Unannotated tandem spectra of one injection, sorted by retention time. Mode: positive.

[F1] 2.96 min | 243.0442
220.0280/65; 215.0228/390; 197.0123/999; 179.0016/134; 56.9656/53

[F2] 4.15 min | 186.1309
181.1253/75; 163.1149/999; 145.1045/245; 107.0528/170; 95.0164/458;
93.0372/666; 84.9603/92; 81.0008/118; 79.0217/678; 77.0059/82;
75.0267/160; 74.0971/74; 62.9904/58; 61.0112/226

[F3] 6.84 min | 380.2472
380.2460/66; 375.2414/60; 357.2316/615; 339.2207/999; 321.2101/381

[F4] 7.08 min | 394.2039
394.2047/62; 371.1882/999; 369.1714/55; 353.1777/670; 351.1616/146;
335.1664/31

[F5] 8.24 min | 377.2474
336.2205/43; 331.2156/465; 313.2051/999; 295.1942/180; 135.1169/31;
95.0861/33

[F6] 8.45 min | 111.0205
100.0118/37; 97.0101/692; 88.0049/999; 87.0047/104; 69.0707/760;
55.0551/236; 53.0030/43

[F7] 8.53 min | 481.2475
481.2477/999; 449.7740/76; 425.1828/117; 418.7039/91; 405.8994/82;
350.3731/65; 159.9049/64

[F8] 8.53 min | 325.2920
325.2926/245; 284.2949/56; 116.0529/42; 93.0372/999; 75.0268/228

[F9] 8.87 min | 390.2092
390.2083/57; 381.1725/53; 379.1589/35; 367.1936/999; 349.2706/32;
349.1807/102; 347.1669/39; 323.1675/31; 281.1241/36; 253.0889/32;
68.9433/38

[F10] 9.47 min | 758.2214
429.0883/104; 415.0370/119; 359.0286/344; 355.0706/97; 344.9760/114;
299.0617/999; 285.0104/89; 281.0514/106; 239.0947/274; 225.0429/220;
167.0555/489; 149.0452/145; 91.0580/520; 73.0476/153

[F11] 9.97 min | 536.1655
415.0367/121; 359.0281/87; 344.9769/158; 299.0617/999; 281.0501/119;
239.0950/67; 225.0429/62; 223.0630/46; 167.0556/375; 149.0450/134;
91.0579/194; 73.0476/56

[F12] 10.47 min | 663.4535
607.3904/144; 551.3292/374; 495.2661/999; 439.2035/636; 383.1409/565;
327.0782/283; 57.0708/174

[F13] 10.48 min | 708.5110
663.4529/196; 607.3911/290; 551.3285/402; 495.2663/999; 439.2036/553;
383.1409/337; 327.0777/99; 57.0707/139

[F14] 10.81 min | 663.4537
663.4496/60; 607.3923/237; 578.3279/37; 551.3286/648; 495.2668/999;
439.2035/973; 439.0684/34; 434.8759/36; 384.9012/32; 383.1409/788;
327.0777/520; 279.3515/33; 57.0707/293

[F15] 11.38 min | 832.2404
415.0367/110; 373.0805/130; 359.0281/276; 355.0701/999; 344.9766/149;
299.0616/958; 285.0097/373; 239.0951/656; 225.0428/284; 221.0843/164;
167.0555/509; 149.0449/139; 91.0580/943; 73.0476/266

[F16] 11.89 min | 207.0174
184.0015/129; 165.9909/77; 156.9906/61; 133.9746/469; 116.9721/65;
115.9643/999

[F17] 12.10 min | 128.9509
123.9657/108; 122.0194/399; 118.9676/150; 111.9686/271; 105.9552/85;
97.0159/38; 95.0121/98; 94.0127/76; 87.9450/47; 86.0070/999;
85.0074/671; 77.0017/96; 69.9342/106; 59.9310/162

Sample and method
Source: Homo sapiens
Mass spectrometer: Q Exactive
Material: cerebrospinal fluid
Clinical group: healthy
Method: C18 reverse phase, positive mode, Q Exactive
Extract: methanol-water (4:1)
Dataset: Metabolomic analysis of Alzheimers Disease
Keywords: Alzheimer's, Plasma, CSF
Repository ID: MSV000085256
